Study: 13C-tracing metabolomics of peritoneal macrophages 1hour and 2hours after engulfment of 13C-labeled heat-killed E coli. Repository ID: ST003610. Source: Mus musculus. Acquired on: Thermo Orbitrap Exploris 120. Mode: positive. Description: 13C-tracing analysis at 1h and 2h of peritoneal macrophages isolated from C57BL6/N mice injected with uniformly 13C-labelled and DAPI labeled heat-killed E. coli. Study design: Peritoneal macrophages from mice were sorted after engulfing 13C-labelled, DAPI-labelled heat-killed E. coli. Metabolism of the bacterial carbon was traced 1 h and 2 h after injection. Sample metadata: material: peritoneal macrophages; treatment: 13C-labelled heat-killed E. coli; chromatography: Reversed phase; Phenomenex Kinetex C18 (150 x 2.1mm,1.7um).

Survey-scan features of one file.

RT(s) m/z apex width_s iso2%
183 582.458 7.5e4 1 -
183 834.601 2.8e5 25 -
183 862.625 2.4e5 4 16
183 702.544 1.9e5 24 -
183 792.555 1.7e5 15 -
183 794.571 1.4e5 19 -
183 776.560 1.0e5 21 -
183 640.588 8.3e4 17 -
183 520.509 7.8e4 7 -
184 328.321 3.2e5 2 -
184 344.262 2.8e5 3 -
184 499.361 5.7e4 2 -
185 175.098 1.6e5 4 -
185 202.109 1.2e5 3 -
185 235.167 9.2e4 1 -
185 189.113 7.6e4 7 -
185 115.050 1.6e5 2 -
185 84.064 6.2e4 4 -
185 455.334 7.1e4 2 -
186 411.308 5.5e4 2 -
186 112.520 1.2e5 4 -
187 357.147 4.6e5 7 -
187 128.118 1.1e6 2 -
187 126.103 1.1e6 2 -
187 87.092 9.5e5 2 -
187 101.071 6.6e5 2 -
187 99.092 3.2e5 2 -
187 125.107 1.6e5 1 -
187 131.082 1.5e5 2 -
187 142.098 1.4e5 2 -
187 425.135 1.2e5 5 -
187 103.087 1.1e5 2 -
187 774.594 5.3e4 2 -
187 233.151 8.9e4 5 -
187 164.043 6.0e4 12 -
188 370.277 1.6e5 3 -
188 112.520 1.1e5 2 -
188 429.373 9.1e4 6 -
188 175.098 1.2e5 3 -
188 730.568 6.5e4 2 -
189 686.541 1.1e5 2 -
189 479.269 8.7e4 2 -
190 457.287 9.3e4 2 -
190 642.516 1.6e5 2 -
191 647.472 5.9e4 2 -
191 612.181 1.4e5 7 -
191 832.665 9.0e4 13 -
191 628.195 4.1e5 2 34
191 598.489 2.2e5 2 -
191 603.445 7.3e4 2 -
191 175.098 1.4e5 2 -
191 633.151 1.0e5 2 38
192 90.977 6.8e5 5 -
192 112.520 1.3e5 3 -
192 421.223 7.0e4 3 -
192 441.334 9.2e4 2 -
193 554.463 2.3e5 2 -
193 107.061 1.5e5 3 -
193 112.520 9.9e4 1 -
193 559.418 9.6e4 2 -
193 610.184 3.6e5 11 -
193 172.115 3.2e5 2 -
193 443.205 2.0e5 4 -
193 601.440 5.3e4 2 -
193 175.098 1.7e5 2 -
193 471.105 1.3e5 2 51
193 202.109 1.2e5 2 -
193 204.088 6.3e4 4 -
193 510.437 2.0e5 2 -
193 515.392 1.4e5 2 -
193 613.182 5.4e4 8 -
194 112.519 1.2e5 2 -
194 427.267 6.0e4 19 -
194 471.366 1.8e5 2 -
194 466.410 1.6e5 2 -
195 465.249 7.3e4 3 -
195 487.231 4.5e5 2 -
195 427.339 1.6e5 2 -
195 828.552 1.5e5 27 -
195 422.384 1.3e5 2 -
195 216.124 6.8e4 2 -
195 565.426 6.0e4 6 -
195 693.455 6.8e4 2 -
196 535.400 5.8e4 2 -
196 112.018 1.1e6 3 -
196 383.313 1.2e5 3 -
196 112.520 1.2e5 4 -
196 378.358 8.3e4 3 -
197 531.258 2.2e5 3 -
197 202.109 1.2e5 2 -
197 429.319 6.6e4 3 -
197 140.118 2.3e5 2 -
197 214.109 5.4e4 10 -
197 114.103 1.8e5 1 -
197 142.134 1.3e5 1 -
197 513.387 5.4e4 2 -
198 575.284 1.6e5 3 -
198 473.345 5.7e4 3 -
198 491.374 5.4e4 3 -
198 310.310 9.4e5 2 -
